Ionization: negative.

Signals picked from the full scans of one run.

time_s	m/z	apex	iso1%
672	344.847	5.1e0	-
673	169.878	6.7e0	-
674	117.930	1.4e1	-
674	302.794	5.9e0	-
675	137.009	1.6e1	-
676	146.901	2.1e1	-
676	101.970	8.1e0	-
676	114.934	8.1e0	-
677	154.948	6.1e0	-
678	174.864	1.3e1	-
678	140.897	1.1e1	-
678	190.891	8.1e0	-
679	140.901	1.4e1	-
681	178.841	1.3e1	-
681	718.452	5.1e0	-
681	306.768	5.1e0	-
682	117.931	1.2e1	-
682	172.865	7.6e0	-
683	176.854	1.7e1	-
683	595.287	7.1e0	-
684	826.574	1.3e1	-
686	825.549	1.5e1	-
686	505.269	1.3e1	-
686	114.939	7.1e0	-
686	270.869	7.1e0	-
686	713.429	3.0e0	-
688	258.819	8.1e0	-
689	161.894	2.1e1	-
689	118.927	1.1e1	-
689	102.936	1.1e1	-
690	564.344	1.3e1	-
690	270.863	7.1e0	-
690	266.151	5.1e0	-
690	271.226	5.1e0	-
692	142.880	1.3e1	-
692	198.899	7.1e0	-
694	144.894	2.1e1	-
694	174.859	1.3e1	-
695	134.894	9.1e0	-
698	140.902	1.2e1	-
698	718.417	8.1e0	-
698	827.556	8.1e0	-
699	180.849	9.1e0	-
699	104.931	3.8e0	-
699	311.166	3.0e0	-
700	169.877	7.7e0	-
700	142.943	6.1e0	-
701	270.865	1.0e1	-
701	316.869	6.5e0	-
702	114.936	8.1e0	-
703	137.012	1.1e1	-
703	278.787	3.0e0	-
703	125.901	3.0e0	-
704	178.846	1.4e1	-
704	148.901	1.0e1	-
704	256.831	6.1e0	-
705	168.990	6.1e0	-
705	113.927	4.1e0	-
705	189.885	4.1e0	-
706	171.877	5.1e0	-
706	261.855	4.1e0	-
707	134.898	8.6e0	-
707	533.129	6.9e0	-
707	169.874	6.1e0	-
708	174.865	1.4e1	-
708	114.936	1.1e1	-
708	297.150	1.0e1	-
709	134.894	1.0e1	-
709	344.866	6.1e0	-
710	176.856	1.4e1	-
711	266.154	7.7e0	-
711	145.904	7.1e0	-
711	101.934	5.1e0	-
712	718.446	1.2e1	-
712	260.813	5.1e0	-
714	187.886	7.2e0	-
714	104.930	4.3e0	-
716	270.869	1.1e1	-
716	136.892	7.1e0	-
717	117.926	1.6e1	-
718	167.973	6.1e0	-
720	158.893	2.0e1	-
721	485.290	1.7e1	-
721	169.879	9.1e0	-
721	297.150	8.1e0	-
721	102.933	8.1e0	-
721	154.945	6.1e0	-
722	102.945	1.8e1	-
723	167.971	1.2e1	-
723	322.760	6.1e0	-
724	337.208	1.2e1	-
726	125.930	5.1e0	-
727	480.313	1.1e1	-
727	142.944	5.1e0	-
728	160.891	2.0e1	-
728	144.891	2.0e1	-
728	117.930	1.4e1	-
731	176.856	1.9e1	-
733	136.894	9.1e0	-
733	148.902	7.1e0	-
734	167.878	7.1e0	-
734	265.149	7.1e0	-
735	340.845	3.0e0	-
736	259.828	6.1e0	-
736	169.877	6.1e0	-
737	146.897	1.6e1	-
737	718.437	1.6e1	-
738	112.985	7.4e0	-
738	129.929	6.1e0	-
739	145.900	5.1e0	-
740	718.426	1.2e1	-
742	164.896	2.1e1	-
742	156.896	2.1e1	-
743	407.223	5.1e0	-
743	976.492	4.1e0	-
744	112.989	1.3e1	-
744	176.856	9.4e0	-
745	158.891	1.4e1	-
745	163.893	6.1e0	-
745	566.375	3.0e0	-
747	148.900	8.1e0	-
748	174.863	1.4e1	-
748	712.444	9.3e0	-
749	169.877	9.1e0	-
751	198.896	6.1e0	-
752	975.483	4.1e0	-
753	143.898	1.3e1	-
753	125.933	6.1e0	-
754	118.928	1.3e1	-
755	199.853	5.1e0	-
756	718.428	1.6e1	-
756	134.896	1.3e1	-
756	136.894	1.2e1	-
757	161.894	1.4e1	-
757	339.134	6.1e0	-
757	344.863	6.1e0	-
758	137.007	1.1e1	-
758	154.946	5.1e0	-
758	190.931	5.1e0	-
759	117.929	1.5e1	-
759	695.090	1.1e1	-
760	112.987	1.4e1	-
761	114.936	1.0e1	-
762	160.892	2.1e1	-
764	340.863	5.1e0	-
765	507.272	1.3e1	-
766	189.851	7.1e0	-
766	201.894	7.1e0	-
767	158.893	1.7e1	-
767	102.938	1.7e1	-
767	140.902	1.0e1	-
767	828.552	7.8e0	-
768	101.937	6.1e0	-
769	712.453	1.9e1	-
769	146.937	1.0e1	-
769	169.880	7.1e0	-
770	164.892	1.8e1	-
770	710.437	8.1e0	-
771	142.890	1.4e1	-
771	137.008	9.1e0	-
771	104.929	7.1e0	-
772	144.890	1.7e1	-
772	118.925	1.1e1	-
772	198.896	8.1e0	-
772	270.870	6.1e0	-
773	719.437	1.0e1	-
773	271.227	7.5e0	-
773	190.890	6.9e0	-
773	113.929	4.1e0	-
775	311.173	1.9e1	-
775	344.867	7.1e0	-
776	974.479	1.2e1	-
776	340.855	1.1e1	-
778	184.896	1.0e1	-
779	144.898	1.4e1	-
779	299.261	7.1e0	-
779	104.930	5.1e0	-
780	156.894	1.7e1	-
780	158.891	1.6e1	-
780	190.893	1.1e1	-
780	134.894	1.0e1	-
783	486.284	1.6e1	-
783	140.900	1.1e1	-
783	144.926	1.1e1	-
783	145.901	8.1e0	-
784	117.927	1.9e1	-
786	169.877	6.7e0	-
786	244.862	6.1e0	-
786	127.934	4.1e0	-
787	161.893	2.0e1	-
787	143.903	7.1e0	-
788	202.894	1.1e1	-
788	199.858	9.1e0	-
790	144.921	8.0e0	-
790	102.962	6.9e0	-
790	101.968	5.1e0	-
790	101.935	5.1e0	-
791	712.464	2.1e1	-
791	146.894	1.6e1	-
792	146.899	1.7e1	-
793	976.480	6.1e0	-
793	187.880	5.1e0	-
793	314.761	3.8e0	-
794	137.007	1.0e1	-
794	167.882	8.6e0	-
794	198.898	6.1e0	-
794	975.444	5.1e0	-
796	156.894	2.0e1	-
796	174.864	1.2e1	-
796	102.953	8.1e0	-
796	202.888	7.1e0	-
796	140.901	6.1e0	-
796	181.895	4.1e0	-
797	180.848	9.1e0	-
797	145.970	6.1e0	-
798	118.930	1.1e1	-
799	164.894	1.6e1	-
799	136.895	1.1e1	-
799	145.901	7.1e0	-
800	161.894	1.5e1	-
800	325.188	7.1e0	-
802	421.231	1.5e1	-
802	167.876	5.1e0	-
803	178.843	1.8e1	-
803	381.226	8.1e0	-
805	159.895	2.0e1	-
805	143.902	1.1e1	-
805	104.929	6.1e0	-
806	160.892	2.0e1	-
806	156.898	1.7e1	-
806	134.894	1.6e1	-
807	311.167	1.4e1	-
808	828.549	1.8e1	-
808	159.889	1.8e1	-
808	714.461	8.1e0	-
808	199.850	5.1e0	-
810	710.450	9.1e0	-
811	758.477	8.1e0	-
811	127.927	5.1e0	-
813	101.969	5.5e0	-
814	174.867	1.1e1	-
815	117.928	1.6e1	-
815	112.986	1.5e1	-
815	136.896	1.0e1	-
815	144.926	6.9e0	-
815	973.495	4.1e0	-
816	925.241	9.1e0	-
816	125.929	7.1e0	-
816	318.753	4.1e0	-
817	102.937	1.3e1	-
817	167.880	7.1e0	-
817	801.519	4.1e0	-
817	531.742	3.0e0	-
818	486.288	9.1e0	-
818	101.932	6.5e0	-
819	974.503	1.5e1	-
819	714.484	1.2e1	-
819	518.970	7.1e0	-
819	123.905	6.9e0	-
819	882.537	6.1e0	-
820	164.895	1.9e1	-
820	156.894	1.7e1	-
820	114.934	6.1e0	-
820	190.936	3.0e0	-
823	713.463	1.7e1	-
823	337.215	4.1e0	-
824	129.933	4.6e0	-
824	118.904	4.5e0	-
825	146.896	1.6e1	-
825	154.946	6.1e0	-
825	123.902	5.1e0	-
826	167.877	9.1e0	-
826	714.193	7.1e0	-
826	256.815	6.1e0	-
826	113.926	5.1e0	-
827	894.534	5.1e0	-
828	752.484	1.2e1	-
828	767.535	8.1e0	-
828	192.934	5.1e0	-
829	161.890	1.6e1	-
829	243.872	3.0e0	-
830	161.894	1.9e1	-
830	142.887	1.3e1	-
830	102.937	1.1e1	-
831	169.882	9.1e0	-
831	1394.027	3.0e0	-
833	143.899	7.6e0	-
834	156.893	2.1e1	-
834	713.453	1.6e1	-
834	717.421	8.1e0	-
834	167.971	5.1e0	-
834	926.439	3.1e0	-
835	758.463	1.6e1	-
835	800.539	1.3e1	-
835	381.233	9.1e0	-
835	202.892	7.6e0	-
836	297.244	8.1e0	-
837	101.968	7.1e0	-
837	190.892	7.1e0	-
837	127.932	5.7e0	-
838	759.459	4.1e0	-
840	125.932	8.1e0	-
842	774.541	9.1e0	-
843	974.488	1.9e1	-
843	159.890	1.8e1	-
843	344.866	1.1e1	-
844	199.848	9.1e0	-
845	485.280	2.0e1	-
845	164.894	1.9e1	-
845	102.937	1.2e1	-
845	142.885	1.0e1	-
846	158.896	1.4e1	-
846	202.895	7.2e0	-
847	137.011	8.1e0	-
847	782.423	3.0e0	-
848	144.887	1.8e1	-
849	137.006	6.1e0	-
849	831.381	5.1e0	-
850	122.971	2.1e1	-
850	800.549	1.8e1	-
850	716.407	1.3e1	-
850	140.899	9.1e0	-
850	101.932	8.1e0	-
851	178.842	9.1e0	-
851	125.900	5.1e0	-
851	799.509	4.1e0	-
852	485.291	1.4e1	-
852	766.548	1.0e1	-
853	713.190	1.5e1	-
854	134.894	1.8e1	-
854	746.450	6.1e0	-
854	265.145	6.1e0	-
855	117.930	1.7e1	-
856	117.926	1.9e1	-
856	817.543	7.1e0	-
856	484.278	6.1e0	-
856	171.874	4.1e0	-
857	713.173	1.3e1	-
857	486.299	9.1e0	-
858	158.891	1.8e1	-
859	822.499	7.1e0	-
859	243.862	7.0e0	-
860	485.279	1.9e1	-
860	169.877	1.5e1	-
860	113.927	9.1e0	-
860	140.899	8.2e0	-
861	710.459	1.9e1	-
862	240.867	1.1e1	-
862	144.926	1.1e1	-
862	753.468	1.0e1	-
862	711.445	8.1e0	-
862	101.968	5.1e0	-
863	161.894	2.0e1	-
863	483.277	1.2e1	-
863	786.497	8.1e0	-
863	760.476	5.1e0	-
864	161.890	1.8e1	-
864	187.893	6.1e0	-
864	739.511	4.1e0	-
866	898.490	1.7e1	-
866	118.928	1.3e1	-
866	259.828	4.1e0	-
867	156.895	1.8e1	-
867	976.463	9.3e0	-
867	171.895	3.0e0	-
868	750.459	6.1e0	-
868	234.822	6.1e0	-
869	974.503	1.9e1	-
869	101.937	1.1e1	-
870	199.849	8.1e0	-
871	752.479	2.0e1	-
872	655.424	1.8e1	-
873	898.514	1.9e1	-
873	925.239	1.1e1	-
874	145.968	5.1e0	-
875	178.844	1.2e1	-
875	167.876	1.1e1	-
876	710.439	1.7e1	-
877	658.418	1.4e1	-
878	925.223	1.3e1	-
878	711.458	8.1e0	-
878	924.469	6.1e0	-
880	882.521	7.3e0	-
880	739.497	6.1e0	-
881	714.472	1.9e1	-
881	736.498	1.8e1	-
881	720.445	1.8e1	-
883	716.427	1.9e1	-
883	143.900	1.0e1	-
883	160.932	6.1e0	-
884	117.926	1.3e1	-
884	167.872	9.1e0	-
885	711.438	1.4e1	-
885	118.927	1.3e1	-
885	486.290	8.1e0	-
886	146.897	1.5e1	-
886	240.865	9.8e0	-
887	238.866	8.1e0	-
888	899.480	2.1e1	-
889	216.860	7.8e0	-
